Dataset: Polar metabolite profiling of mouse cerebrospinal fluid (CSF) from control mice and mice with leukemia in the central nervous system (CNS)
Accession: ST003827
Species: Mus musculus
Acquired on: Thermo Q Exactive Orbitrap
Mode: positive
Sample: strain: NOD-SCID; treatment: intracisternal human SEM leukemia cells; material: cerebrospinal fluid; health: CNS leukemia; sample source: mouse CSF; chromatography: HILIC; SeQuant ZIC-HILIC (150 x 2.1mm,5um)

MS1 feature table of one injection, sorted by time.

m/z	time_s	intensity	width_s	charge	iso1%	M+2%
315.905	1044	3.5e5	33	-	-	-
75.199	1044	3.1e5	38	-	-	-
699.767	1044	3.0e5	32	-	-	-
382.904	1044	2.7e5	36	-	-	-
907.275	1046	6.2e5	29	-	-	-
979.765	1046	5.3e5	24	-	-	-
656.831	1046	5.0e5	36	-	-	-
890.708	1046	4.4e5	17	-	-	-
695.848	1046	4.1e5	33	-	-	-
844.723	1046	3.9e5	35	-	-	-
70.315	1046	2.8e5	33	-	-	-
128.975	1046	2.0e5	19	-	-	-
659.776	1047	9.5e5	32	-	-	-
625.801	1047	9.4e5	25	-	-	-
488.868	1047	6.9e5	33	-	-	-
784.743	1047	5.4e5	30	-	-	-
908.783	1047	2.5e5	11	-	-	-
969.776	1047	2.2e5	16	-	-	-
128.915	1049	1.3e6	17	-	-	-
236.933	1049	3.8e5	36	-	-	-
253.931	1049	3.8e5	38	-	-	-
708.310	1049	3.8e5	32	2	73	-
359.895	1049	3.0e5	17	-	-	-
162.997	1049	2.9e5	17	-	-	-
666.820	1049	2.9e5	6	-	-	-
221.110	1050	5.5e5	38	-	-	-
788.787	1050	4.3e5	14	-	-	-
766.741	1050	2.4e5	10	-	-	-
128.963	1052	7.7e5	29	-	-	-
830.779	1052	6.2e5	13	-	-	-
872.770	1052	5.8e5	6	-	-	-
757.787	1052	4.8e5	19	-	-	-
810.768	1052	3.9e5	10	-	-	-
768.778	1052	3.8e5	27	-	-	-
642.806	1052	3.6e5	14	-	-	-
717.767	1052	2.4e5	16	-	-	-
440.942	1053	1.4e6	6	-	-	-
652.765	1053	1.0e6	17	-	-	-
462.924	1053	9.6e5	8	-	-	-
568.887	1053	7.2e5	11	-	-	-
